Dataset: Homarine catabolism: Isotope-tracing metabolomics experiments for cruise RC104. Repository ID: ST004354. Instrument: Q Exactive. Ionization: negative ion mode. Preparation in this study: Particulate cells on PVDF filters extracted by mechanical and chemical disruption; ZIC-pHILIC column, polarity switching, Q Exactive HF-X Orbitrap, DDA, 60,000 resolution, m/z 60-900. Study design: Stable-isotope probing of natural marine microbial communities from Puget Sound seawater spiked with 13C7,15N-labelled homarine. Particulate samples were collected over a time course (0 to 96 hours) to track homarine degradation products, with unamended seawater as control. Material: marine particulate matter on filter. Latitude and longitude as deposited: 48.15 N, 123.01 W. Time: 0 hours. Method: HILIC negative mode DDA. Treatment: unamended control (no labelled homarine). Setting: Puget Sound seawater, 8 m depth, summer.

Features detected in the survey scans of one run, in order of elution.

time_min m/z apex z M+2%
0.55 212.0190 2.1e4 - -
0.55 265.1572 1.7e4 - -
0.63 273.9168 2.0e4 - -
0.66 236.1244 1.8e4 - -
0.66 313.9093 1.7e4 - -
0.66 124.0003 1.5e4 - -
0.66 212.2382 1.5e4 - -
0.68 94.0285 1.8e4 - -
0.68 150.0299 1.3e4 - -
0.70 61.0257 1.8e4 - -
0.70 84.0441 1.2e4 - -
0.71 191.0931 1.8e4 - -
0.71 123.6376 1.3e4 - -
0.74 61.0167 8.3e4 - -
0.74 117.0908 1.2e4 - -
0.76 61.0180 4.6e4 - -
0.76 158.0713 1.7e4 - -
0.76 337.3303 1.6e4 - -
0.76 183.0668 1.3e4 - -
0.76 95.0601 1.3e4 - -
0.76 114.9005 1.2e4 - -
0.78 111.0551 7.8e4 - -
0.78 157.0510 7.3e4 - -
0.78 162.0663 4.6e4 - -
0.78 144.0556 4.0e4 - -
0.78 175.0616 3.1e4 - -
0.78 119.0602 2.9e4 - -
0.78 90.0084 2.9e4 - -
0.78 116.0241 2.8e4 - -
0.78 202.0727 2.1e4 - -
0.78 161.0460 1.9e4 - -
0.78 165.0772 1.8e4 - -
0.78 225.0886 1.8e4 - -
0.78 187.0617 1.7e4 - -
0.78 132.0191 1.7e4 - -
0.78 174.0775 1.5e4 - -
0.78 117.0188 1.2e4 - -
0.81 61.0166 5.9e4 - -
0.81 212.3631 1.1e4 - -
0.83 107.0489 1.2e4 - -
